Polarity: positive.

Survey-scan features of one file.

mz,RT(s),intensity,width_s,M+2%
540.183,868,2.7e1,6,-
579.200,868,1.2e1,4,-
223.984,869,4.0e1,3,-
145.956,869,2.8e1,14,-
115.961,869,2.4e1,7,-
144.986,869,1.8e1,6,-
592.578,869,2.0e1,5,-
620.610,869,1.7e1,5,-
490.426,869,1.7e1,3,-
660.630,869,1.5e1,4,-
539.524,869,1.3e1,4,-
576.546,870,2.0e1,7,-
182.958,871,5.1e1,18,-
140.994,871,4.8e1,25,-
606.583,871,2.8e1,6,-
594.583,871,3.0e1,6,-
504.442,871,2.4e1,3,-
165.986,871,1.8e1,5,-
566.544,872,2.2e1,4,-
590.556,872,2.1e1,9,-
618.591,872,2.0e1,6,-
284.910,872,1.8e1,6,-
100.013,872,1.7e1,4,-
496.498,872,1.6e1,3,-
112.515,872,3.6e1,21,-
271.086,872,3.4e1,6,-
624.625,872,1.7e1,8,-
527.227,873,3.4e1,7,-
483.263,873,3.3e1,12,-
966.519,873,1.2e1,4,-
141.979,873,5.4e1,4,-
186.980,873,3.6e1,4,-
638.651,873,1.5e1,7,-
256.908,873,1.3e1,4,-
501.341,873,1.2e1,3,-
114.013,873,1.1e1,10,-
271.091,874,3.2e1,8,-
763.454,874,2.6e1,9,-
468.443,874,2.5e1,5,-
646.620,874,1.5e1,7,-
562.534,875,1.7e1,5,-
457.308,875,1.7e1,6,-
558.508,875,1.5e1,3,-
502.432,875,1.3e1,6,-
564.535,875,2.7e1,4,-
540.181,875,2.5e1,4,-
145.950,876,2.8e1,5,-
550.524,876,2.3e1,3,-
290.605,876,2.3e1,5,-
636.638,876,2.0e1,3,-
588.532,876,1.6e1,5,-
537.501,876,1.2e1,6,-
115.965,876,2.9e1,7,-
568.590,876,2.0e1,7,-
523.489,876,1.3e1,3,-
270.093,877,6.9e1,15,-
243.880,877,5.0e1,21,-
467.441,877,1.1e1,8,-
518.471,877,2.5e1,8,-
165.983,877,1.6e1,5,-
113.957,877,1.3e1,4,-
576.548,878,2.7e1,4,-
466.425,878,2.3e1,5,-
546.484,878,2.2e1,4,-
574.531,878,1.9e1,9,-
778.534,878,1.6e1,4,-
141.986,878,4.6e1,6,-
987.525,878,1.4e1,3,-
540.540,879,2.4e1,10,-
548.500,879,2.2e1,10,-
470.466,879,1.8e1,9,-
138.973,879,1.6e1,9,-
625.643,879,1.5e1,4,-
563.550,879,1.2e1,5,-
584.606,879,1.2e1,3,-
482.459,879,2.6e1,5,-
531.374,879,1.2e1,4,-
256.261,880,5.1e1,5,-
112.516,880,3.5e1,7,-
506.248,880,5.4e1,3,-
223.986,880,3.8e1,14,-
566.554,880,3.3e1,9,-
522.488,880,3.2e1,6,-
538.517,880,2.8e1,6,-
442.440,880,1.3e1,5,-
531.476,880,1.3e1,5,-
652.652,880,1.3e1,3,-
140.992,881,4.4e1,7,-
604.570,881,2.4e1,4,-
602.559,881,2.1e1,5,-
302.971,881,1.3e1,9,-
618.594,882,2.7e1,5,-
608.596,882,2.5e1,2,-
142.993,882,1.9e1,5,-
452.425,882,1.4e1,5,-
466.437,882,2.9e1,4,-
532.474,882,2.9e1,8,-
660.273,882,2.7e1,4,-
595.570,882,1.5e1,4,-
726.469,883,2.6e1,4,-
284.913,883,2.4e1,7,-
529.381,883,5.4e1,7,-
634.614,883,3.0e1,4,-
536.504,883,3.0e1,4,-
157.079,883,2.8e1,3,-
512.504,883,2.6e1,5,-
644.605,883,1.7e1,3,-
650.624,883,1.7e1,4,-
540.195,883,1.5e1,4,-
100.957,883,1.1e1,5,-
624.632,884,2.2e1,7,-
632.605,884,2.1e1,4,-
523.503,884,1.6e1,5,-
453.775,884,1.4e1,4,-
510.490,884,3.5e1,7,-
480.449,884,2.7e1,7,-
478.432,884,2.2e1,9,-
647.609,884,1.3e1,3,-
524.512,885,3.2e1,5,-
622.621,885,2.8e1,2,-
593.579,885,2.3e1,4,-
662.638,885,1.9e1,6,-
165.987,885,1.8e1,11,-
628.581,885,1.4e1,2,-
137.961,885,1.2e1,6,-
186.977,885,3.8e1,4,-
620.605,885,2.8e1,4,-
636.635,885,2.1e1,6,-
780.531,885,1.1e1,5,-
534.497,886,3.5e1,5,-
552.542,886,3.4e1,8,-
466.429,886,2.6e1,7,-
467.258,886,1.7e1,5,-
101.504,886,1.3e1,10,-
541.541,886,1.2e1,5,-
143.066,886,1.2e1,10,-
606.590,886,4.0e1,9,-
666.658,886,1.2e1,4,-
243.884,887,5.9e1,15,-
532.484,887,2.9e1,5,-
568.562,887,2.5e1,5,-
541.180,887,2.5e1,3,-
535.486,887,1.7e1,6,-
100.011,887,2.3e1,5,-
488.419,887,1.2e1,5,-
506.467,888,3.8e1,8,-
590.560,888,3.2e1,5,-
604.577,888,2.7e1,3,-
572.495,888,2.2e1,6,-
565.542,888,2.0e1,15,-
637.303,888,1.7e1,6,-
505.450,888,1.3e1,4,-
731.413,888,4.1e1,5,-
590.551,888,2.9e1,7,-
466.259,888,1.9e1,3,-
577.552,888,1.2e1,4,-
286.895,888,1.2e1,4,-
1090.199,888,1.1e1,2,-
603.568,889,1.2e1,3,-
452.411,889,1.1e1,3,-
522.497,889,4.0e1,8,-
691.457,889,1.5e1,5,-
369.258,889,1.3e1,5,-
183.957,889,1.2e1,7,-
566.552,890,3.9e1,4,-
633.608,890,2.3e1,6,-
525.511,890,1.5e1,8,-
454.214,890,2.3e1,3,-
623.623,890,1.8e1,6,-
631.591,890,1.4e1,4,-
313.267,891,5.6e1,6,-
507.258,891,5.0e1,5,-
494.469,891,4.5e1,5,-
223.988,891,4.2e1,12,-
874.497,891,4.2e1,5,-
520.482,891,3.9e1,8,-
512.507,891,3.9e1,4,-
652.655,891,2.2e1,4,-
510.483,891,4.5e1,4,-
572.511,891,2.4e1,8,-
481.456,891,1.9e1,8,-
482.466,892,4.6e1,13,-
620.613,892,3.7e1,3,-
137.964,892,1.7e1,10,-
692.668,892,1.2e1,3,-
552.534,893,4.2e1,5,-
594.584,893,3.8e1,5,-
468.439,893,2.8e1,3,-
583.578,893,1.5e1,5,-
617.585,893,1.3e1,3,-
476.413,893,1.2e1,5,-
536.510,893,4.6e1,7,-
618.583,893,4.6e1,6,-
664.649,893,2.4e1,14,-
537.507,893,2.2e1,8,-
674.650,893,1.8e1,3,-
511.491,893,1.8e1,7,-
564.541,894,3.9e1,15,-
145.954,894,3.4e1,16,-
518.462,894,2.8e1,6,-
